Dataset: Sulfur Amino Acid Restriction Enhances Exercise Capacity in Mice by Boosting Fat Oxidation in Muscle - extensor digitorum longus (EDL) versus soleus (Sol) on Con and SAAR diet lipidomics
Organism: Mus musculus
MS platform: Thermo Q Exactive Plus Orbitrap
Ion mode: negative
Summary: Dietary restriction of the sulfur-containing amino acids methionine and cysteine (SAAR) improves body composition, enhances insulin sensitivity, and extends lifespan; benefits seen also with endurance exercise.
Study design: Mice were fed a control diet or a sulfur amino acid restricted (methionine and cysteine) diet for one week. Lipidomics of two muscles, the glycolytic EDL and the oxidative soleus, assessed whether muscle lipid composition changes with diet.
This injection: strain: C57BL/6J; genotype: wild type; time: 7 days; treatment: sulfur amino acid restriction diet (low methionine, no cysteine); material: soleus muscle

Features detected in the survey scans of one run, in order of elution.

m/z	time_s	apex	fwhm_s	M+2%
572.502	941	1.7e5	11	-
285.134	941	1.7e5	13	-
883.693	941	1.6e5	6	-
403.197	941	1.3e5	11	-
341.109	942	9.6e5	8	-
669.514	942	8.0e5	8	-
242.176	942	7.9e5	10	-
615.443	942	7.5e5	8	-
499.308	942	6.9e5	8	-
309.174	942	5.9e5	10	-
215.093	942	5.4e5	13	-
337.236	942	4.9e5	10	-
201.113	942	4.8e5	10	-
285.207	942	4.8e5	11	-
245.103	942	4.8e5	13	-
236.106	942	4.7e5	19	-
249.150	942	4.4e5	10	-
452.094	942	4.4e5	7	-
790.631	942	4.0e5	22	-
628.481	942	3.9e5	8	-
204.904	942	3.9e5	11	-
243.160	942	3.9e5	11	-
221.155	942	3.8e5	50	-
830.629	942	3.8e5	10	-
463.377	942	3.8e5	6	-
955.845	942	3.7e5	7	-
215.129	942	3.6e5	13	-
229.108	942	3.2e5	13	-
229.145	942	3.2e5	13	-
259.119	942	3.1e5	11	-
983.876	942	3.0e5	7	-
271.119	942	3.0e5	13	-
299.187	942	3.0e5	11	-
454.091	942	3.0e5	6	-
870.565	942	2.9e5	8	-
691.662	942	2.9e5	14	-
661.651	942	2.9e5	13	-
397.227	942	2.9e5	10	-
257.103	942	2.8e5	14	-
227.093	942	2.8e5	13	-
201.077	942	2.8e5	10	-
677.681	942	2.7e5	11	-
329.161	942	2.6e5	14	-
313.239	942	2.5e5	11	-
731.693	942	2.4e5	32	-
315.145	942	2.4e5	13	-
997.861	942	2.4e5	14	-
828.656	942	2.4e5	7	-
241.108	942	2.4e5	18	-
201.904	942	2.1e5	11	-
693.678	942	2.1e5	6	-
257.176	942	2.0e5	10	-
273.098	942	1.9e5	17	-
283.192	942	1.9e5	10	-
668.519	942	1.9e5	6	-
239.129	942	1.9e5	17	-
327.218	942	1.8e5	10	-
211.098	942	1.8e5	11	-
213.077	942	1.8e5	10	-
243.088	942	1.8e5	11	-
227.129	942	1.7e5	15	-
677.646	942	1.7e5	11	-
231.124	942	1.7e5	11	-
567.421	942	1.6e5	36	-
979.744	942	1.6e5	28	-
387.203	942	1.6e5	10	-
357.192	942	1.5e5	19	-
747.719	942	1.5e5	29	-
805.728	942	1.4e5	7	-
213.113	942	1.4e5	10	-
341.161	942	1.4e5	8	-
852.729	942	1.4e5	6	-
503.249	942	1.3e5	10	-
835.300	942	1.3e5	8	-
283.119	942	1.3e5	10	-
831.664	943	7.6e5	11	-
771.633	943	7.5e5	8	25
745.609	943	7.2e5	11	-
832.640	943	5.5e5	11	-
653.549	943	5.5e5	8	-
784.547	943	4.4e5	7	-
863.651	943	4.2e5	18	-
333.156	943	4.0e5	13	-
626.530	943	3.9e5	7	-
257.140	943	3.8e5	13	-
273.135	943	3.6e5	14	-
886.699	943	3.4e5	7	-
243.124	943	3.1e5	13	-
903.632	943	3.1e5	7	-
789.735	943	3.0e5	11	-
973.810	943	3.0e5	7	-
728.532	943	2.9e5	10	-
202.903	943	2.5e5	10	-
217.108	943	2.3e5	10	-
730.616	943	2.3e5	11	-
844.893	943	2.1e5	6	-
287.114	943	2.1e5	11	-
761.704	943	2.0e5	8	-
495.442	943	2.0e5	31	-
317.161	943	1.9e5	11	-
241.145	943	1.9e5	18	-
373.187	943	1.8e5	14	-
287.150	943	1.7e5	13	-
277.145	943	1.7e5	10	-
359.171	943	1.7e5	11	-
271.192	943	1.6e5	7	-
259.155	943	1.6e5	13	-
343.213	943	1.6e5	11	-
731.610	943	1.6e5	19	-
551.541	943	1.4e5	38	-
223.134	943	1.4e5	17	-
255.088	943	1.4e5	10	-
844.590	945	1.2e6	13	-
774.637	945	5.9e5	17	-
650.573	945	5.8e5	10	-
744.592	945	4.2e5	18	-
614.529	945	4.1e5	15	-
629.549	945	3.3e5	6	-
698.606	945	2.4e5	24	-
281.176	945	2.2e5	13	-
701.578	945	2.0e5	8	-
761.931	945	2.0e5	13	-
301.202	945	1.9e5	10	-
734.941	945	1.5e5	14	-
758.571	946	4.2e5	13	-
728.596	946	3.6e5	7	-
930.650	946	3.1e5	14	-
754.546	946	2.9e5	22	-
664.966	946	2.8e5	24	-
627.576	946	2.5e5	7	-
670.600	946	1.6e5	8	-
797.649	948	8.2e5	12	-
813.598	948	2.8e5	12	-
929.648	948	2.8e5	15	-
870.868	948	2.6e5	10	-
844.652	948	2.4e5	6	-
808.704	948	1.8e5	15	-
727.526	948	1.6e5	10	-
725.620	949	8.5e5	14	-
940.670	949	5.9e5	11	19
803.750	949	2.0e5	32	-
815.563	949	1.6e5	33	-
683.595	949	1.5e5	42	-
565.557	949	1.5e5	35	-
679.635	949	1.4e5	8	-
843.593	950	9.0e5	49	-
645.620	950	3.6e5	10	-
597.583	950	3.3e5	41	-
553.448	950	3.0e5	8	-
931.648	950	1.9e5	13	-
797.598	950	1.7e5	24	-
857.594	950	1.4e5	25	-
580.396	950	1.3e5	29	-
723.537	952	8.3e5	11	-
741.321	952	7.7e5	14	-
745.708	952	4.4e5	14	-
563.552	952	3.4e5	11	-
676.590	952	1.7e5	10	-
750.564	952	1.6e5	144	-
971.653	952	1.4e5	10	-
819.745	952	1.3e5	25	-
638.573	953	1.2e6	11	-
641.549	953	4.5e5	15	-
714.302	953	3.4e5	17	40
675.478	953	3.4e5	11	-
609.560	953	3.0e5	10	-
677.548	953	2.5e5	8	-
505.499	953	2.0e5	13	-
860.638	954	6.0e5	14	-
824.662	954	5.2e5	13	-
825.603	954	3.7e5	8	-
887.656	954	3.5e5	15	-
966.686	954	1.8e5	14	-
932.318	954	1.7e5	87	-
713.622	954	1.4e5	13	-
695.528	956	9.0e5	10	13
698.503	956	5.5e5	13	-
694.532	956	2.2e5	10	-
673.651	956	1.7e5	15	-
813.540	956	1.5e5	8	-
809.612	956	1.5e5	11	-
627.477	957	9.0e5	10	38
769.622	957	3.0e5	10	-
786.519	957	2.4e5	11	-
719.692	957	2.2e5	11	-
637.505	957	1.3e5	8	-
538.520	959	3.6e5	8	-
738.661	959	3.6e5	10	-
850.610	959	3.5e5	8	45
956.660	959	3.4e5	11	-
702.496	959	1.9e5	17	-
906.661	959	1.6e5	8	-
815.337	959	1.5e5	84	-
848.695	960	9.2e5	10	-
897.707	960	2.4e5	8	-
862.595	960	1.8e5	39	-
769.544	960	1.5e5	7	-
746.571	961	9.1e5	8	16
924.674	961	3.6e5	10	-
701.493	961	2.5e5	8	-
